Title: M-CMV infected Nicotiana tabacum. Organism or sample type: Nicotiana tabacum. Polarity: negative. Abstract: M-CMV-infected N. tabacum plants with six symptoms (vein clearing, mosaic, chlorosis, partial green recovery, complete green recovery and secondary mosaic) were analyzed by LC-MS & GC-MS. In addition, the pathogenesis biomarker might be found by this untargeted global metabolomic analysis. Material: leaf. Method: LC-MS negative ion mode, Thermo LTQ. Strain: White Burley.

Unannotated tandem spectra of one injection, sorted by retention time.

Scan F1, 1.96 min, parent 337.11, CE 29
{163.05, 87}; {190.97, 1000}

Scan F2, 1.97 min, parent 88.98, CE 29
{87.89, 247}; {88.77, 1000}

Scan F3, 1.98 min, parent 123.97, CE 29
{61.77, 1000}; {79.13, 167}; {79.82, 567}
{104.92, 77}; {123.90, 153}

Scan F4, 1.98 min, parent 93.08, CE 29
{60.84, 13}; {75.06, 1}; {92.72, 1000}

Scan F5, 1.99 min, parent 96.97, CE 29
{52.67, 26}; {96.73, 1000}

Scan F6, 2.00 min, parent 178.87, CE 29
{86.98, 49}; {88.74, 262}; {106.74, 36}
{112.81, 87}; {116.82, 50}; {118.79, 221}
{130.73, 43}; {132.90, 145}; {134.79, 1000}
{143.02, 364}; {148.97, 73}; {158.86, 49}
{160.86, 670}

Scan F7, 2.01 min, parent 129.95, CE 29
{59.01, 1}; {84.77, 15}; {100.91, 2}
{101.96, 1}; {110.85, 4}; {111.96, 3}
{129.78, 1000}

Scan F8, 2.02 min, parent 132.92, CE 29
{132.97, 1000}

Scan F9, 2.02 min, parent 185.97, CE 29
{124.88, 1000}; {125.91, 76}; {166.96, 48}
{167.84, 34}; {168.94, 41}; {186.01, 80}

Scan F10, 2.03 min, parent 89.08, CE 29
{87.92, 237}; {88.70, 1000}

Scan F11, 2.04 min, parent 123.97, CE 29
{61.71, 1000}; {79.51, 711}; {104.83, 45}
{123.94, 129}

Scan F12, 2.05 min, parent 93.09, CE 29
{60.73, 12}; {92.75, 1000}

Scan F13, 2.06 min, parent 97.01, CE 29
{52.66, 26}; {96.74, 1000}

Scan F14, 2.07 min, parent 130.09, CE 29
{84.82, 14}; {110.94, 5}; {129.92, 1000}

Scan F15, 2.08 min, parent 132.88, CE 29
{132.00, 26}; {132.94, 1000}

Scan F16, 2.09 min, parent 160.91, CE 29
{72.77, 63}; {88.81, 33}; {100.78, 83}
{112.74, 48}; {114.82, 32}; {116.82, 1000}
{130.86, 130}; {132.77, 140}; {142.96, 40}
{160.97, 75}

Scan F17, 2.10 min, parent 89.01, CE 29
{87.88, 247}; {88.80, 1000}

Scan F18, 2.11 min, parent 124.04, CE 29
{61.71, 1000}; {79.13, 182}; {79.78, 654}
{103.92, 40}; {104.93, 58}; {123.87, 152}

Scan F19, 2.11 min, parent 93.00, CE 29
{61.98, 2}; {72.98, 5}; {73.94, 5}
{92.81, 1000}

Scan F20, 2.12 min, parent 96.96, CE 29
{52.71, 23}; {96.68, 1000}

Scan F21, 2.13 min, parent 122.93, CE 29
{59.86, 65}; {61.64, 26}; {77.75, 84}
{79.86, 30}; {90.87, 17}; {92.68, 21}
{93.79, 32}; {101.89, 30}; {103.95, 35}
{105.04, 48}; {122.86, 1000}

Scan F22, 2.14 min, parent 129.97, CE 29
{84.90, 16}; {85.89, 9}; {129.88, 1000}

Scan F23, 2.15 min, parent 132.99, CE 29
{131.85, 23}; {132.91, 1000}

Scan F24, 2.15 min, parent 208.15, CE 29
{118.96, 41}; {119.87, 200}; {120.89, 89}
{144.97, 38}; {145.94, 80}; {163.93, 1000}
{164.98, 78}; {189.02, 35}; {189.99, 67}

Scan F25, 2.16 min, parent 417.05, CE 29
{208.06, 1000}

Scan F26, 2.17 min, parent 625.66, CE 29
{208.00, 55}; {414.23, 307}; {415.12, 1000}
{416.23, 322}; {417.13, 43}; {552.30, 33}
{580.24, 74}

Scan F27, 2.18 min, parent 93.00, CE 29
{60.66, 12}; {92.90, 1000}

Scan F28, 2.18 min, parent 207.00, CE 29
{118.89, 105}; {119.90, 230}; {121.01, 91}
{144.98, 69}; {146.04, 88}; {162.06, 34}
{163.07, 333}; {163.96, 1000}; {189.01, 51}
{189.85, 80}

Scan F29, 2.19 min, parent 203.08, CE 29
{115.87, 293}; {141.93, 102}; {158.90, 1000}
{160.06, 65}; {172.95, 31}; {186.13, 75}

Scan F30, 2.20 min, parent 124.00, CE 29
{61.78, 1000}; {79.60, 809}; {104.88, 56}
{123.89, 195}
